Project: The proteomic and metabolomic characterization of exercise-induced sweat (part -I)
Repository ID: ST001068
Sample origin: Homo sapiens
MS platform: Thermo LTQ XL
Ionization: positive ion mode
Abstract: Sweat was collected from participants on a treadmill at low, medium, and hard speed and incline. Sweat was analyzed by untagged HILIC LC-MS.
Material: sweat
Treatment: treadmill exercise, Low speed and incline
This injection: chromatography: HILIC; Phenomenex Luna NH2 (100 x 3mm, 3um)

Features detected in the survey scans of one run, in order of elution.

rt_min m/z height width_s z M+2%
13.95 70.065 1.2e5 1 - -
13.98 76.039 1.4e5 4 - -
14.01 105.042 9.9e4 1 - -
14.02 87.092 9.4e4 1 - -
14.04 139.118 9.4e4 1 - -
14.06 83.060 9.7e4 2 - -
14.07 73.076 1.0e5 1 - -
14.08 105.042 9.3e4 2 - -
14.15 87.091 1.2e5 3 - -
14.15 72.080 1.2e5 2 - -
14.21 87.091 1.3e5 3 - -
14.22 90.091 1.4e5 3 - -
14.25 72.080 1.1e5 3 - -
14.32 72.081 1.1e5 1 - -
14.35 70.065 1.1e5 1 - -
14.36 83.060 1.2e5 4 - -
14.37 90.091 1.3e5 3 - -
14.39 73.076 1.1e5 2 - -
14.40 86.096 1.3e5 2 - -
14.40 75.099 1.4e5 8 - -
14.42 105.042 1.1e5 2 - -
14.43 90.091 9.4e4 1 - -
14.44 70.065 1.2e5 4 - -
14.47 75.100 1.1e5 1 - -
14.49 105.042 1.3e5 3 - -
14.51 70.065 1.2e5 1 - -
14.52 186.876 1.4e5 1 - -
14.58 105.042 1.2e5 3 - -
14.61 90.091 1.1e5 3 - -
14.67 70.065 1.2e5 2 - -
14.68 73.076 1.3e5 1 - -
14.69 86.096 1.4e5 4 - -
14.71 186.876 1.4e5 1 - -
14.76 70.065 1.1e5 2 - -
14.77 186.869 1.4e5 3 - -
14.79 186.881 1.4e5 6 - -
14.84 72.081 1.1e5 4 - -
14.85 83.060 1.2e5 4 - -
14.86 105.042 1.4e5 4 - -
14.89 75.100 9.7e4 3 - -
14.90 70.065 1.3e5 2 - -
14.90 90.091 1.0e5 3 - -
14.93 70.065 8.7e4 2 - -
14.95 83.060 1.2e5 2 - -
14.96 86.096 1.2e5 4 - -
14.97 73.076 1.2e5 2 - -
15.00 83.060 1.1e5 4 - -
15.01 217.104 1.1e5 4 - -
15.04 73.076 1.1e5 3 - -
15.06 86.096 1.3e5 4 - -
15.06 70.065 9.5e4 1 - -
15.06 105.042 1.4e5 11 - -
15.08 90.091 9.5e4 4 - -
15.11 86.096 1.3e5 7 - -
15.11 83.060 1.4e5 4 - -
15.16 73.076 9.6e4 5 - -
15.17 90.092 1.2e5 2 - -
15.17 75.100 9.3e4 2 - -
15.19 83.060 1.0e5 2 - -
15.19 70.065 1.0e5 3 - -
15.19 105.042 1.2e5 3 - -
15.28 70.065 1.3e5 2 - -
15.31 75.100 9.2e4 2 - -
15.32 73.076 1.2e5 1 - -
15.32 86.096 1.1e5 4 - -
15.40 70.065 9.7e4 3 - -
15.41 90.091 8.2e4 2 - -
15.44 86.096 1.4e5 1 - -
15.45 73.076 1.0e5 2 - -
15.48 86.096 1.2e5 1 - -
15.48 76.039 1.1e5 1 - -
15.48 83.060 1.4e5 4 - -
15.51 75.100 9.4e4 2 - -
15.52 186.859 1.4e5 1 - -
15.55 70.065 1.1e5 1 - -
15.61 73.076 1.2e5 2 - -
15.75 73.076 1.3e5 1 - -
15.81 83.060 1.2e5 3 - -
15.81 70.065 9.3e4 1 - -
15.81 86.096 1.2e5 6 - -
15.85 83.060 1.1e5 4 - -
15.92 83.060 9.0e4 1 - -
15.98 87.091 1.1e5 2 - -
16.02 73.075 8.4e4 3 - -
16.03 86.096 1.3e5 9 - -
16.06 83.060 1.3e5 1 - -
16.09 86.096 1.3e5 9 - -
16.11 72.081 8.9e4 1 - -
16.14 70.065 1.0e5 3 - -
16.16 83.060 1.2e5 3 - -
16.17 409.150 1.1e5 2 - -
16.18 124.086 1.0e5 1 - -
16.21 73.076 1.0e5 2 - -
16.38 70.065 1.1e5 1 - -
16.40 86.096 1.4e5 1 - -
16.43 72.081 7.8e4 1 - -
16.47 73.076 8.9e4 2 - -
16.48 83.060 1.3e5 2 - -
16.49 86.096 1.4e5 4 - -
16.56 86.096 1.2e5 2 - -
